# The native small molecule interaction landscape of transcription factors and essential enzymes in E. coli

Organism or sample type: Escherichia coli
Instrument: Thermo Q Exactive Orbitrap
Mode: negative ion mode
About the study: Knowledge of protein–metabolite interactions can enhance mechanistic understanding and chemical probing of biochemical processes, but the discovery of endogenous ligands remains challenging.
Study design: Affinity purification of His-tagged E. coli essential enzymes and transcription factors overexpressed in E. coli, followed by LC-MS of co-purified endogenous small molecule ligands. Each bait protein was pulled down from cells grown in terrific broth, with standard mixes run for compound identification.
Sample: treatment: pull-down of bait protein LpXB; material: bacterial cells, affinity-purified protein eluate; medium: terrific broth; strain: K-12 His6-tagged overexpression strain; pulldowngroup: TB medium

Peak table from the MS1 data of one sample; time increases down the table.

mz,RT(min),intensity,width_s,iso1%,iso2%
555.260,6.85,9.3e4,5,-,-
381.202,6.85,8.9e4,5,-,-
177.040,6.85,8.6e4,41,-,-
402.189,6.85,7.6e4,5,-,-
286.976,6.85,5.0e4,6,-,-
150.008,6.85,4.8e4,10,-,-
169.848,6.87,9.6e4,121,-,-
205.071,6.87,4.8e4,114,-,-
244.997,6.87,4.8e4,21,-,-
196.061,6.87,3.3e4,49,-,-
150.956,6.87,3.2e4,118,-,-
391.197,6.87,2.4e4,10,-,-
475.246,6.89,1.2e5,7,-,-
285.207,6.89,3.4e4,40,-,-
173.099,6.89,3.4e4,26,-,-
185.111,6.89,3.1e4,22,-,-
262.852,6.89,3.0e4,46,-,-
145.031,6.89,2.9e4,181,-,-
235.953,6.91,3.4e4,9,-,-
444.972,6.93,1.3e5,6,-,-
161.099,6.93,7.9e4,30,-,-
225.185,6.93,6.0e4,11,-,-
243.196,6.93,4.8e4,12,-,-
329.143,6.93,3.3e4,5,-,-
339.181,6.93,2.3e4,11,-,-
277.144,6.95,1.1e5,11,-,-
212.165,6.95,4.5e4,5,-,-
197.117,6.95,3.3e4,348,-,-
519.272,6.97,7.0e4,5,-,-
178.814,6.97,4.1e4,72,-,-
162.055,6.97,4.1e4,350,-,-
317.037,6.97,3.4e4,15,-,-
229.127,6.97,3.2e4,46,-,-
169.069,6.97,3.0e4,9,-,-
277.181,6.99,7.0e4,7,-,-
367.285,6.99,6.6e4,10,-,-
385.296,6.99,3.9e4,10,-,-
256.819,6.99,3.6e4,62,-,-
175.024,6.99,3.4e4,16,-,-
157.032,6.99,3.3e4,100,-,-
389.181,6.99,3.1e4,26,-,-
295.227,6.99,3.0e4,14,-,-
161.035,6.99,2.9e4,36,-,-
209.081,6.99,2.6e4,6,-,-
355.285,7.01,1.2e5,6,-,-
281.143,7.01,1.2e5,36,-,-
147.019,7.01,7.1e4,423,-,-
563.299,7.01,5.0e4,5,-,-
441.322,7.01,3.9e4,5,-,-
196.097,7.01,3.9e4,61,-,-
293.124,7.01,3.7e4,46,-,-
148.076,7.03,1.7e5,448,-,-
249.149,7.03,5.3e4,10,-,-
267.124,7.03,4.7e4,39,-,-
275.150,7.03,4.0e4,39,-,-
165.055,7.03,3.6e4,348,-,-
201.040,7.03,3.4e4,22,-,-
135.080,7.03,3.0e4,6,-,-
405.213,7.03,2.8e4,10,-,-
223.097,7.03,2.4e4,10,-,-
311.974,7.05,3.1e4,10,-,-
251.132,7.07,1.5e5,5,-,-
163.075,7.07,1.2e5,53,-,-
425.327,7.07,5.9e4,11,-,-
343.158,7.07,3.8e4,6,-,-
255.160,7.07,2.8e4,7,-,-
339.290,7.09,1.1e5,7,-,-
151.057,7.09,7.0e4,29,-,-
205.126,7.11,5.9e4,21,-,-
262.818,7.11,5.7e4,81,-,-
239.201,7.11,4.2e4,6,-,-
403.233,7.11,3.2e4,13,-,-
218.851,7.11,3.2e4,61,-,-
297.170,7.11,3.0e4,25,-,-
177.076,7.14,1.6e5,326,-,-
132.867,7.14,1.1e5,110,-,-
371.316,7.14,8.2e4,5,-,-
279.127,7.14,7.4e4,9,-,-
369.301,7.14,6.8e4,11,-,-
134.864,7.14,6.7e4,91,-,-
283.137,7.14,6.0e4,5,-,-
132.922,7.14,5.1e4,31,-,-
228.087,7.14,5.0e4,71,-,-
202.071,7.14,4.9e4,98,-,-
216.087,7.14,4.8e4,88,-,-
260.818,7.14,4.3e4,69,-,-
170.035,7.14,4.0e4,10,-,-
329.124,7.14,3.8e4,51,-,-
433.244,7.14,3.7e4,15,-,-
403.197,7.14,3.6e4,32,-,-
145.013,7.14,3.5e4,70,-,-
116.894,7.14,3.5e4,67,-,-
369.155,7.14,3.2e4,16,-,-
214.071,7.14,3.0e4,10,-,-
195.029,7.14,2.8e4,10,-,-
359.207,7.14,2.7e4,12,-,-
197.044,7.14,2.6e4,11,-,-
341.280,7.16,1.7e5,5,-,-
544.966,7.16,7.2e4,5,-,-
298.247,7.16,3.8e4,37,-,-
431.228,7.16,3.6e4,29,-,-
307.140,7.16,3.2e4,34,-,-
160.060,7.18,1.3e5,343,-,-
245.030,7.18,9.7e4,34,-,-
343.230,7.18,6.5e4,40,-,-
303.018,7.18,4.5e4,29,-,-
158.045,7.18,4.2e4,111,-,-
357.174,7.18,4.1e4,6,-,-
413.327,7.18,4.0e4,6,-,-
244.119,7.18,3.8e4,49,-,-
182.045,7.18,3.7e4,75,-,-
261.098,7.18,3.7e4,57,-,-
172.060,7.18,3.4e4,268,-,-
373.045,7.18,3.3e4,10,-,-
315.108,7.18,3.2e4,11,-,-
325.129,7.18,3.2e4,8,-,-
114.055,7.18,3.1e4,11,-,-
227.055,7.18,3.1e4,43,-,-
127.896,7.20,1.4e5,94,-,-
468.281,7.20,5.6e4,16,-,-
305.124,7.20,4.4e4,48,-,-
317.070,7.20,4.2e4,21,-,-
309.153,7.20,4.0e4,8,-,-
454.051,7.20,3.8e4,15,-,-
365.233,7.22,1.1e5,5,-,-
175.115,7.22,6.9e4,24,-,-
234.157,7.22,3.9e4,17,-,-
219.142,7.24,5.6e4,28,-,-
399.202,7.24,3.4e4,14,-,-
146.081,7.24,2.9e4,13,-,-
227.004,7.26,3.9e4,23,-,-
311.974,7.26,3.5e4,6,-,-
445.258,7.28,1.7e5,5,-,-
349.130,7.28,1.5e5,6,-,-
657.210,7.28,1.3e5,5,-,-
500.199,7.28,1.1e5,5,-,-
223.797,7.28,1.1e5,45,-,-
482.188,7.28,8.6e4,5,-,-
405.065,7.28,6.1e4,7,-,-
225.795,7.28,5.4e4,62,-,-
226.006,7.28,5.1e4,52,-,-
311.150,7.28,4.8e4,57,-,-
259.819,7.28,4.3e4,71,-,-
187.115,7.28,4.2e4,24,-,-
244.997,7.28,4.0e4,11,-,-
193.086,7.28,3.7e4,88,-,-
231.141,7.28,3.1e4,10,-,-
673.419,7.30,1.1e5,7,53,-
135.080,7.30,4.0e4,31,-,-
235.133,7.30,3.4e4,94,-,-
149.060,7.31,1.6e5,478,-,-
175.075,7.31,1.1e5,5,-,-
275.169,7.31,8.7e4,7,-,-
214.858,7.31,6.6e4,99,-,-
316.779,7.31,5.9e4,24,-,-
563.298,7.31,4.6e4,5,-,-
116.070,7.31,3.8e4,11,-,-
453.285,7.34,1.5e5,5,-,-
217.853,7.34,1.5e5,104,-,-
397.332,7.34,1.4e5,6,-,-
301.005,7.34,1.3e5,34,-,-
294.830,7.34,9.6e4,35,-,-
229.965,7.34,4.8e4,28,-,-
273.883,7.34,4.4e4,11,-,-
218.851,7.34,3.6e4,13,-,-
389.181,7.34,3.3e4,7,-,-
339.181,7.36,5.3e4,32,-,-
230.945,7.36,4.0e4,53,-,-
385.186,7.36,4.0e4,54,-,-
325.274,7.36,2.9e4,8,-,-
169.016,7.38,6.2e4,47,-,-
467.373,7.38,5.2e4,12,-,-
315.057,7.38,4.5e4,14,-,-
325.165,7.38,3.9e4,78,-,-
225.149,7.38,3.6e4,30,-,-
164.060,7.38,3.3e4,12,-,-
541.338,7.40,1.4e5,5,-,-
185.100,7.40,3.5e4,6,-,-
151.987,7.40,3.2e4,13,-,-
256.846,7.40,3.0e4,10,-,-
411.093,7.42,6.4e4,6,-,-
221.800,7.42,6.1e4,54,-,-
243.018,7.42,5.8e4,16,-,-
149.955,7.42,5.3e4,127,-,-
411.347,7.44,7.3e4,5,-,-
241.976,7.44,4.6e4,13,-,-
196.902,7.44,3.9e4,12,-,-
325.129,7.44,3.3e4,8,-,-
125.096,7.46,4.5e4,24,-,-
169.122,7.46,4.1e4,164,-,-
168.022,7.46,3.9e4,11,-,-
373.045,7.46,3.8e4,13,-,-
401.181,7.46,3.6e4,8,-,-
165.055,7.46,3.3e4,10,-,-
237.113,7.46,3.2e4,22,-,-
214.071,7.46,2.8e4,7,-,-
189.131,7.47,5.8e4,29,-,-
183.138,7.47,5.1e4,66,-,-
226.072,7.47,5.0e4,35,-,-
339.145,7.47,4.3e4,28,-,-
